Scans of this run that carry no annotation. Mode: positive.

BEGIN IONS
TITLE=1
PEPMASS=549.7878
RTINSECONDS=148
110.0728 84
138.0649 88
279.1186 160
296.1498 362
316.2104 81
324.1485 335
339.1338 145
453.2013 81
470.2264 81
486.0773 79
504.9238 88
544.8739 88
545.9416 95
549.7879 999
END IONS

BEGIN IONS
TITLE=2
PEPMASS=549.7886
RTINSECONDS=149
110.0722 120
165.0811 125
169.0777 87
253.1707 80
280.0563 78
297.1627 104
357.1458 113
367.1800 87
434.9786 76
448.8653 76
473.2490 83
491.9544 83
520.7106 78
549.7888 999
END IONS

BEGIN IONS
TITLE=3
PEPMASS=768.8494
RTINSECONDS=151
261.1554 230
313.1081 140
374.1696 157
387.9498 204
445.2135 177
445.2470 157
460.1652 241
575.3102 160
645.3299 210
646.3343 174
675.8214 160
716.2999 194
758.4269 351
768.8434 999
END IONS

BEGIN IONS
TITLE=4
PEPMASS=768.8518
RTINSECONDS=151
135.0046 83
187.0591 74
243.0989 104
274.1070 83
460.1604 89
460.7233 93
574.3046 131
614.1964 85
614.9037 89
645.3387 140
734.8214 72
759.8381 91
760.3432 76
768.8439 999
END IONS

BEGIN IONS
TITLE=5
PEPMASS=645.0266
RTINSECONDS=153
229.0898 881
256.9008 529
422.7442 940
466.1274 823
468.9479 509
488.8229 842
508.8307 490
522.8365 509
522.9953 666
539.5458 608
559.7494 608
607.2333 548
643.3664 666
645.0182 999
END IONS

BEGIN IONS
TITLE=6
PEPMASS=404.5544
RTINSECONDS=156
86.0985 999
132.0814 283
158.0867 283
166.0612 373
174.1325 507
175.1158 507
234.1205 338
247.1200 303
251.1481 651
270.2010 263
288.2057 964
304.1481 482
313.1618 328
401.2849 308
END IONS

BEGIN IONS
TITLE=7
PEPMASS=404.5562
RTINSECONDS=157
110.0708 118
130.0635 248
159.0894 135
166.0628 410
173.1268 294
178.1326 120
201.1202 177
234.1316 130
251.1535 263
288.2045 999
296.1487 164
316.1282 141
383.6846 139
401.2838 362
END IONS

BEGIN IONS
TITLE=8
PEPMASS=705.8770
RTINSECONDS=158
83.0208 47
120.0785 48
232.0681 45
317.2105 45
393.9902 40
428.2519 85
444.9083 52
491.7683 42
541.4069 46
643.8958 59
644.0084 999
645.0170 143
648.0358 45
703.8871 89
END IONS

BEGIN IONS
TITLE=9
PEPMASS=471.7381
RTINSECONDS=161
86.0976 999
132.1022 436
133.1093 95
159.0923 213
173.1311 97
245.1865 179
324.1458 127
349.1663 90
397.1959 169
403.1481 88
433.1256 102
453.1898 141
457.1713 90
462.7415 97
END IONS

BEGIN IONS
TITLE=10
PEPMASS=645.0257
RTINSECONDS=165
199.0755 541
224.9810 541
315.1931 853
391.2374 728
453.9902 999
480.0890 708
488.8680 624
488.9187 583
494.7863 520
584.7102 687
620.9631 687
622.0294 500
637.9311 832
645.0186 604
END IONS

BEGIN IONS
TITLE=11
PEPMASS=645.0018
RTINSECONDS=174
171.0848 705
255.0698 647
288.9160 510
379.0870 804
391.0881 431
437.9532 490
439.9661 510
455.9969 529
489.9297 608
508.8243 392
509.8397 549
526.3094 627
612.3458 588
640.0916 999
END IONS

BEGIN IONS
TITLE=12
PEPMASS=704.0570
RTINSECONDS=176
376.9747 68
434.8571 61
468.6872 85
469.9474 75
500.7299 68
507.7508 73
581.8851 61
593.0859 127
643.9374 99
644.0093 999
644.0662 115
645.0233 259
646.9305 111
646.9908 61
END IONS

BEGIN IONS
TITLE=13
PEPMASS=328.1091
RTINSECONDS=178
135.1158 72
144.9975 87
150.0932 80
237.0990 89
255.1125 72
262.9136 67
271.1366 65
280.9199 109
284.9798 67
291.0808 76
310.0633 74
313.0847 119
314.0911 74
328.1098 999
END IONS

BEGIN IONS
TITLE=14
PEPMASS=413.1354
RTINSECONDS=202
80.9491 82
121.0873 126
142.9395 999
144.9340 172
162.9429 85
170.8559 104
220.9335 85
238.8427 93
243.0979 85
290.9277 85
346.9648 88
348.7886 82
351.1085 110
375.0844 82
END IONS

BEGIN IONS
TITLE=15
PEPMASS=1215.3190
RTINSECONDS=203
136.0751 182
186.0729 223
204.0835 240
274.0914 999
292.1082 219
894.8547 196
976.5029 192
1183.8143 182
1193.4496 297
1203.9337 253
1205.0177 273
1206.0345 240
1212.6868 236
1215.3328 226
END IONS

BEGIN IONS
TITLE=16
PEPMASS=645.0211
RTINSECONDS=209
174.8824 547
190.9329 595
221.1211 975
276.8122 690
301.2575 999
381.3080 571
456.7830 714
464.8829 856
498.8333 928
525.8955 666
540.7620 666
555.0878 666
560.8004 785
626.1780 642
END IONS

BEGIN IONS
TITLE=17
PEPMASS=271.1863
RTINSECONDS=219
107.0847 69
108.0914 91
203.0274 142
206.9251 80
211.0017 77
255.1601 139
271.1874 999
END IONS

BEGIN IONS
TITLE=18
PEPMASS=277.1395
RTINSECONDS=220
196.9767 88
237.1645 96
275.2815 85
277.1414 999
END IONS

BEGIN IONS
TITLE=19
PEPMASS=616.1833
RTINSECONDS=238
82.9479 754
267.1640 836
279.0460 714
289.9467 917
299.0040 693
309.9487 815
384.0618 672
416.9601 714
439.4823 978
497.0948 815
540.0153 815
595.2593 836
613.2679 999
614.0293 714
END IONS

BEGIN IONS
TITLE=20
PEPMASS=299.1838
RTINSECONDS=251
109.1029 77
155.9614 83
191.1361 51
233.2215 68
253.1745 262
282.2769 174
283.1660 83
299.1822 999
END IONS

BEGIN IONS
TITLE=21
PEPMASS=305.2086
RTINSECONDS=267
245.1496 46
256.8670 73
261.2212 91
263.1958 99
303.3042 86
305.2069 999
END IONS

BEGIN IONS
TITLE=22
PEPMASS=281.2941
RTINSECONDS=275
151.9782 111
154.9479 57
219.1290 77
232.0848 43
246.0172 116
281.2964 999
END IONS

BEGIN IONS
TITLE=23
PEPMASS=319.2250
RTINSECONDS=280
80.9409 605
147.1205 999
152.9361 727
254.0951 605
300.1424 696
317.1208 727
317.2761 848
END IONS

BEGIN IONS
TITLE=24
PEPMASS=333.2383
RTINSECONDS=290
89.0628 72
147.1195 61
156.9162 49
240.2625 61
241.1965 47
241.2719 79
251.1537 61
284.1124 40
288.1370 84
309.2112 65
333.2390 999
END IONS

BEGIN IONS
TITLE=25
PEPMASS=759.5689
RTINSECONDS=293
184.0708 999
185.0791 70
306.7594 93
308.0816 106
321.2510 78
457.8271 63
549.3107 63
584.9929 96
647.1334 68
684.2476 70
697.4397 98
728.2407 83
729.0737 98
759.5676 96
END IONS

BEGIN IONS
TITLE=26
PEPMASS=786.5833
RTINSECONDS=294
184.0730 999
185.0834 68
218.9215 60
326.6820 81
387.1809 64
424.7851 64
454.3843 60
611.2474 58
661.1745 70
721.1955 66
731.4925 68
748.3684 58
767.3371 75
784.5807 113
END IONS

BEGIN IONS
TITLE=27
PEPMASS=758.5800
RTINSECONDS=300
119.0871 100
184.0727 999
200.9415 102
282.9966 82
326.7282 77
333.2364 69
398.7812 66
435.2563 66
460.7649 92
461.2812 77
527.2785 74
527.9363 89
676.3561 77
755.4591 89
END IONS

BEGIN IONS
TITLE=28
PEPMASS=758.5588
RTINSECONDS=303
184.0444 78
184.0720 999
185.0757 109
222.0907 88
244.8703 74
264.9767 69
291.9684 67
390.9595 74
568.6730 69
586.8022 107
593.1826 65
625.1120 80
710.1755 65
756.0441 74
END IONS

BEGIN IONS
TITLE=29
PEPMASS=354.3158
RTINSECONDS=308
90.0507 72
95.0675 82
99.0607 63
117.0705 85
173.1347 67
253.0349 63
313.2934 198
314.3013 137
315.2954 98
331.3029 999
332.3062 291
335.3039 85
349.3054 72
350.3180 106
END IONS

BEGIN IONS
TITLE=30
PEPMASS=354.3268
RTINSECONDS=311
75.0258 114
113.0791 169
117.0770 138
131.0920 219
135.0830 103
137.1327 93
147.0807 105
168.1861 97
219.1926 89
239.2187 85
295.2735 87
313.2904 254
331.3038 999
332.3044 87
END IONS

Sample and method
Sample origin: Homo sapiens
Instrument: maXis
Preparation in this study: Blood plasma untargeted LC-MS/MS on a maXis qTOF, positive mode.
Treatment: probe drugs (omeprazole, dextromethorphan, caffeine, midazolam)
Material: blood plasma
Time: 240 min after dosing
Clinical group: after antibiotics
Method: LC-MS/MS positive mode maXis
Dataset: INN - Drug Metabolism Blood
